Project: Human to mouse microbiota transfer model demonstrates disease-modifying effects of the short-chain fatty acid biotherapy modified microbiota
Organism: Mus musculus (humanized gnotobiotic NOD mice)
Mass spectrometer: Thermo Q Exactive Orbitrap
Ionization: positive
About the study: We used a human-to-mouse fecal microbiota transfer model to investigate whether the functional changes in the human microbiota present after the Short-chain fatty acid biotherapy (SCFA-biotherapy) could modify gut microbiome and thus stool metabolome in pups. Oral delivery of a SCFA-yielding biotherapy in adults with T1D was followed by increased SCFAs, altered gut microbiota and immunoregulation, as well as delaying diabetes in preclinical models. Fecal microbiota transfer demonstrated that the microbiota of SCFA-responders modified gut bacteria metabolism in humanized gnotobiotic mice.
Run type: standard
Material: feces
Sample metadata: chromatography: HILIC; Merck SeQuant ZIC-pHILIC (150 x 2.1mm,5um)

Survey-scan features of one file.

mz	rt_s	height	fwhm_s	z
195.139	232	2.6e5	28	-
230.212	232	2.2e5	20	-
143.107	232	2.0e5	33	-
223.170	232	1.9e5	38	-
304.155	232	1.8e5	16	-
106.037	232	1.6e5	23	-
268.227	232	1.3e5	15	-
207.103	233	4.1e5	20	-
191.165	233	2.2e5	24	-
201.113	233	1.7e5	43	-
330.228	233	1.6e5	27	-
365.208	233	1.5e5	8	-
234.162	233	1.5e5	5	-
332.150	233	1.3e5	8	-
316.231	233	1.2e5	7	-
295.154	234	3.8e5	19	-
235.155	234	3.5e5	16	-
270.207	234	2.2e5	25	-
237.149	234	1.9e5	24	-
143.071	234	1.8e5	23	-
267.101	234	1.7e5	20	-
316.193	234	1.6e5	13	-
179.143	234	1.6e5	13	-
326.254	235	4.0e5	18	-
195.102	235	3.9e5	75	-
349.128	235	3.6e5	22	-
240.196	235	2.9e5	24	-
475.326	235	2.5e5	23	-
242.175	235	2.5e5	18	-
165.091	235	2.4e5	42	-
232.191	235	2.0e5	25	-
242.139	235	2.0e5	13	-
312.218	235	1.7e5	30	-
266.151	235	1.6e5	8	-
121.065	235	1.6e5	12	-
179.107	236	3.4e5	30	-
226.116	236	3.4e5	14	-
258.207	236	2.8e5	30	-
273.222	236	2.2e5	33	-
210.185	236	1.6e5	36	-
